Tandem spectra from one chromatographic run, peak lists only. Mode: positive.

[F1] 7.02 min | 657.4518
m/e  RelativeIntensity
95.0342  88
164.1049  53
179.1281  157
223.1542  296
255.1441  262
265.1527  127
267.1682  547
338.2050  206
340.2206  999

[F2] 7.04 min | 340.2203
m/e  RelativeIntensity
108.0416  260
122.0576  114
136.0728  44
164.1054  104
179.1278  156
221.1387  138
223.1541  662
255.1438  513
265.1521  175
267.1677  999
310.2227  285
340.2204  434

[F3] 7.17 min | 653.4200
m/e  RelativeIntensity
95.0346  23
164.1048  201
221.1383  365
253.1283  255
265.1523  553
308.2075  112
338.2046  999

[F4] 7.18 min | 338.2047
m/e  RelativeIntensity
108.0419  189
122.0574  56
151.0965  65
164.1046  345
178.1204  99
221.1384  598
253.1284  374
265.1523  999
308.2069  203
338.2048  227

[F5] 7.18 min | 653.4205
m/e  RelativeIntensity
95.0343  32
164.1049  222
221.1395  337
253.1288  230
265.1524  556
308.2073  115
338.2050  999

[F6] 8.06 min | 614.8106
m/e  RelativeIntensity
84.0441  81
120.0807  315
182.0819  164
233.1652  48
284.1399  148
293.1134  83
606.2990  62
614.8109  999

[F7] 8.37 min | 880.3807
m/e  RelativeIntensity
70.0651  176
125.0714  108
159.0924  218
175.0878  61
217.1349  34
251.1221  240
256.1450  821
279.1172  257
284.1401  736
302.1148  143
317.1245  36
319.1403  172
335.1356  64
373.1656  69
470.2177  90
878.4190  290
880.3798  999

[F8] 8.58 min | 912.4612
m/e  RelativeIntensity
70.0652  64
120.0808  117
147.0770  85
217.1340  391
233.1655  112
234.1693  18
244.0930  67
245.1290  370
261.1197  159
262.1583  75
295.1439  35
314.1490  10
335.2131  25
358.2131  39
363.2074  43
374.1365  20
392.1974  195
408.1882  92
461.2196  15
478.2477  26
506.2408  83
524.2505  23
555.2589  24
635.2821  30
652.3098  148
912.4603  999

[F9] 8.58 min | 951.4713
m/e  RelativeIntensity
70.0650  59
120.0810  64
159.0920  90
187.0870  7
217.1340  297
233.1653  89
244.0934  35
245.1288  285
261.1605  143
262.1586  66
284.1032  33
301.1307  82
306.1591  15
334.1552  37
357.1775  10
358.2132  53
363.2062  20
392.1964  33
402.2191  36
413.1446  32
430.1736  81
431.2086  142
447.1997  116
477.2864  17
505.2834  11
517.2565  18
545.2516  67
563.2622  22
594.2674  17
674.2947  29
691.3205  148
951.4713  999

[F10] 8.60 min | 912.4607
m/e  RelativeIntensity
70.0649  86
120.0810  140
147.0771  90
217.1338  413
233.1655  116
244.0929  58
245.1288  392
261.1604  169
267.1492  27
295.1447  41
335.2126  25
358.2126  36
364.2035  44
392.1977  203
408.1880  88
461.2230  17
477.2863  18
506.2400  74
524.2552  28
555.2562  26
635.2838  27
652.3094  134
912.4602  999

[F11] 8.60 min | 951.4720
m/e  RelativeIntensity
70.0649  59
120.0810  54
159.0920  115
217.1341  292
233.1651  77
245.1291  276
261.1605  156
262.1575  75
284.1034  30
301.1304  82
358.2139  48
363.2062  17
392.1979  36
402.2176  37
413.1472  29
430.1729  84
431.2083  138
447.1982  106
477.2874  19
517.2574  21
545.2529  77
563.2610  14
594.2692  20
674.2941  28
691.3200  138
951.4708  999

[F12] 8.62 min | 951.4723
m/e  RelativeIntensity
70.0648  62
120.0809  52
159.0919  107
170.0601  10
217.1338  311
233.1645  87
245.1289  260
261.1604  135
262.1584  55
284.1032  42
301.1309  70
358.2134  38
363.2075  19
402.2181  35
431.2083  135
447.1996  92
517.2578  21
545.2505  73
563.2629  16
674.2959  24
691.3182  128
951.4713  999

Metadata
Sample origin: Burkholderia cenocepacia
Instrument: impact II
Run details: extract: C18 solid-phase extraction; strain: K56-2; medium: SCFM2; dose: 30 uM; time: 48 h
Project: Burkholderia trimethoprim SCFM2vsLB
Tags: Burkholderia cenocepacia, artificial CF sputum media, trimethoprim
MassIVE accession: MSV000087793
